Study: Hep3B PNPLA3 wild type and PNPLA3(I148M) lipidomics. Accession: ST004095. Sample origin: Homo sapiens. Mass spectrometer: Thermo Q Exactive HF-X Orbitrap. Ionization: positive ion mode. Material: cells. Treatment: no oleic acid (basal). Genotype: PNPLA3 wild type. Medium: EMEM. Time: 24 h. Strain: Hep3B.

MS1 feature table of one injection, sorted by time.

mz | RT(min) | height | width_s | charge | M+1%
1000.9029 | 22.65 | 5.8e5 | 153 | - | -
750.7123 | 22.66 | 1.6e6 | 6 | 1 | 50
981.8833 | 22.68 | 2.2e6 | 6 | 1 | 65
1032.9525 | 22.68 | 1.2e6 | 6 | 1 | 68
947.9155 | 22.68 | 8.7e5 | 15 | - | -
1042.9747 | 22.70 | 3.1e6 | 7 | 1 | 84
1263.1873 | 22.70 | 1.0e6 | 6 | 1 | 106
997.8555 | 22.70 | 6.0e5 | 6 | 1 | 69
920.9004 | 22.71 | 6.2e6 | 7 | 1 | 64
647.6334 | 22.71 | 1.3e6 | 7 | 1 | 48
925.8560 | 22.71 | 6.8e5 | 5 | 1 | 62
1006.9351 | 22.73 | 7.2e5 | 5 | 1 | 78
1212.9895 | 22.74 | 1.3e6 | 6 | 1 | 97
955.8668 | 22.74 | 1.1e6 | 7 | 1 | 82
724.6965 | 22.76 | 5.5e6 | 5 | 1 | 60
1066.9732 | 22.77 | 1.2e6 | 6 | 1 | 78
1436.3116 | 22.77 | 1.1e6 | 5 | 1 | 114
780.7217 | 22.77 | 6.0e5 | 6 | 1 | 56
894.8846 | 22.79 | 3.1e6 | 6 | 1 | 73
621.6191 | 22.79 | 1.5e6 | 7 | 1 | 42
750.7121 | 22.80 | 1.2e6 | 7 | 1 | 73
776.7277 | 22.80 | 1.0e6 | 6 | 1 | 61
1457.3741 | 22.80 | 9.3e5 | 5 | 1 | 112
760.6892 | 22.83 | 9.3e5 | 51 | - | -
1021.9124 | 22.87 | 2.2e6 | 6 | 1 | 89
1072.9834 | 22.87 | 1.2e6 | 6 | 1 | 83
1037.8880 | 22.87 | 7.1e5 | 6 | 1 | 79
1040.9581 | 22.87 | 7.0e5 | 6 | 1 | 67
802.7416 | 22.87 | 5.6e5 | 6 | 1 | 61
211.1329 | 22.88 | 8.6e5 | 188 | - | -
744.6964 | 22.90 | 5.7e5 | 52 | 1 | 46
1046.9679 | 22.91 | 3.9e6 | 7 | 1 | 79
1011.8693 | 22.91 | 2.4e6 | 5 | 1 | 70
1032.9859 | 22.91 | 9.7e5 | 8 | 1 | 89
717.6727 | 22.91 | 7.8e5 | 8 | 1 | 54
577.5185 | 22.93 | 1.2e6 | 6 | 1 | 36
876.8014 | 22.93 | 1.1e6 | 34 | 1 | 60
1031.9752 | 22.93 | 8.6e5 | 16 | - | -
903.8199 | 22.93 | 7.1e5 | 62 | - | -
1671.5921 | 22.93 | 5.8e5 | 5 | 1 | 96
556.4416 | 22.94 | 9.0e5 | 194 | - | -
934.9151 | 22.94 | 6.7e5 | 6 | 1 | 63
1379.3282 | 22.96 | 2.7e6 | 5 | 1 | 102
698.6812 | 22.96 | 8.0e5 | 5 | 1 | 56
579.5353 | 22.96 | 5.4e5 | 5 | 1 | 47
1384.2793 | 22.96 | 5.2e5 | 4 | 1 | 97
691.6600 | 22.97 | 1.8e6 | 8 | 1 | 43
760.6748 | 22.97 | 9.7e5 | 21 | - | -
1645.5745 | 22.97 | 6.3e5 | 4 | 1 | 131
1020.9520 | 22.99 | 3.9e6 | 6 | 1 | 64
986.8563 | 22.99 | 1.3e6 | 5 | 1 | 44
551.5034 | 22.99 | 8.7e5 | 7 | 1 | 50
546.2850 | 22.99 | 7.4e5 | 186 | - | -
1007.9760 | 22.99 | 5.9e5 | 7 | - | -
902.8169 | 23.02 | 1.0e6 | 34 | - | -
1030.9741 | 23.08 | 1.0e6 | 15 | - | -
717.6120 | 23.09 | 9.9e5 | 156 | - | -
1004.9583 | 23.16 | 4.2e6 | 8 | 1 | 74
1135.0574 | 23.16 | 6.1e5 | 6 | 1 | 78
1331.2500 | 23.17 | 1.8e6 | 6 | 1 | 98
1241.0214 | 23.19 | 8.1e5 | 6 | 1 | 103
778.7452 | 23.21 | 8.1e5 | 6 | - | -
948.9311 | 23.22 | 1.1e6 | 7 | 1 | 69
978.9424 | 23.23 | 4.5e6 | 7 | 1 | 73
1044.9897 | 23.30 | 2.1e6 | 15 | 1 | 71
922.9155 | 23.30 | 8.7e5 | 6 | 1 | 76
808.7536 | 23.34 | 9.4e5 | 6 | 1 | 64
1470.3975 | 23.34 | 7.5e5 | 6 | 1 | 107
757.6848 | 23.34 | 7.4e5 | 7 | - | -
758.6775 | 23.34 | 5.8e5 | 123 | - | -
1492.3718 | 23.36 | 2.1e6 | 6 | 1 | 116
779.7403 | 23.36 | 1.2e6 | 7 | 1 | 50
1104.0455 | 23.36 | 8.7e5 | 6 | 1 | 78
760.6753 | 23.36 | 7.6e5 | 6 | - | -
986.8834 | 23.38 | 5.7e5 | 117 | - | -
1281.0521 | 23.39 | 2.4e6 | 6 | 1 | 100
1513.4385 | 23.41 | 6.7e5 | 6 | 1 | 144
343.1726 | 23.41 | 5.3e5 | 183 | - | -
778.7443 | 23.42 | 7.8e5 | 7 | - | -
1023.9286 | 23.42 | 6.5e5 | 8 | 1 | 73
234.0972 | 23.49 | 1.2e6 | 159 | - | -
997.9130 | 23.51 | 1.4e6 | 6 | 1 | 67
1048.9835 | 23.53 | 7.8e5 | 6 | 1 | 65
369.3515 | 23.60 | 4.2e6 | 7 | 1 | 29
1435.3903 | 23.60 | 9.8e5 | 5 | 1 | 84
1163.0892 | 23.66 | 6.2e5 | 7 | 1 | 78
1399.3122 | 23.71 | 1.1e6 | 7 | 1 | 95
1047.0046 | 23.88 | 8.1e5 | 16 | 1 | 75
760.6762 | 23.98 | 7.2e5 | 9 | - | -
1548.4343 | 24.01 | 6.8e5 | 6 | 1 | 109
1543.4851 | 24.03 | 5.1e6 | 6 | 1 | 123
780.7592 | 24.03 | 3.4e6 | 8 | 1 | 64
1020.9886 | 24.17 | 1.3e6 | 6 | 1 | 69
271.1515 | 24.21 | 1.7e6 | 161 | - | -
1496.4058 | 24.33 | 6.9e5 | 6 | 1 | 99
1491.4533 | 24.35 | 4.0e6 | 6 | 1 | 108
754.7435 | 24.35 | 1.1e6 | 7 | 1 | 57
985.8806 | 24.39 | 1.8e6 | 119 | - | -
761.6976 | 24.57 | 5.4e5 | 99 | - | -
369.3513 | 24.77 | 7.0e5 | 10 | 1 | 28
760.6892 | 24.78 | 9.8e5 | 85 | - | -
760.6893 | 24.89 | 8.1e5 | 10 | - | -
760.6759 | 24.99 | 7.7e5 | 6 | - | -
217.1046 | 25.01 | 1.2e6 | 213 | - | -
730.6593 | 25.01 | 1.1e6 | 194 | 1 | 24
441.2976 | 25.01 | 5.7e5 | 122 | 1 | 35
213.0870 | 25.02 | 1.4e6 | 4 | - | -
215.1253 | 25.02 | 5.7e5 | 105 | - | -
226.9516 | 25.04 | 5.0e6 | 5 | 1 | 4
294.9390 | 25.04 | 1.4e6 | 5 | - | -
362.9263 | 25.04 | 1.2e6 | 4 | - | -
430.9139 | 25.04 | 1.1e6 | 4 | - | -
498.9014 | 25.04 | 6.6e5 | 4 | - | -
356.9095 | 25.04 | 6.2e5 | 6 | - | -
288.9222 | 25.05 | 1.3e6 | 5 | - | -
272.9445 | 25.05 | 1.0e6 | 5 | 1 | 13
242.9256 | 25.05 | 9.4e5 | 5 | - | -
220.9348 | 25.05 | 7.3e5 | 6 | - | -
340.9319 | 25.05 | 6.1e5 | 5 | - | -
204.9572 | 25.05 | 5.3e5 | 5 | - | -
249.1548 | 25.07 | 9.9e5 | 6 | 1 | 16
265.1324 | 25.07 | 6.1e5 | 14 | 1 | 12
230.1239 | 25.08 | 1.8e6 | 7 | 1 | 13
211.0929 | 25.08 | 6.0e5 | 8 | - | -
205.0749 | 25.14 | 6.7e5 | 14 | 1 | 9
246.1014 | 25.16 | 3.0e6 | 11 | 1 | 11
227.0703 | 25.18 | 4.4e6 | 16 | 1 | 9
316.0017 | 25.18 | 7.5e5 | 14 | 1 | 10
285.2172 | 25.18 | 5.9e5 | 8 | 1 | 15
208.0394 | 25.29 | 1.9e6 | 27 | 1 | 8
296.9707 | 25.29 | 5.2e5 | 18 | - | -
760.5837 | 27.45 | 6.9e5 | 4 | 1 | 47
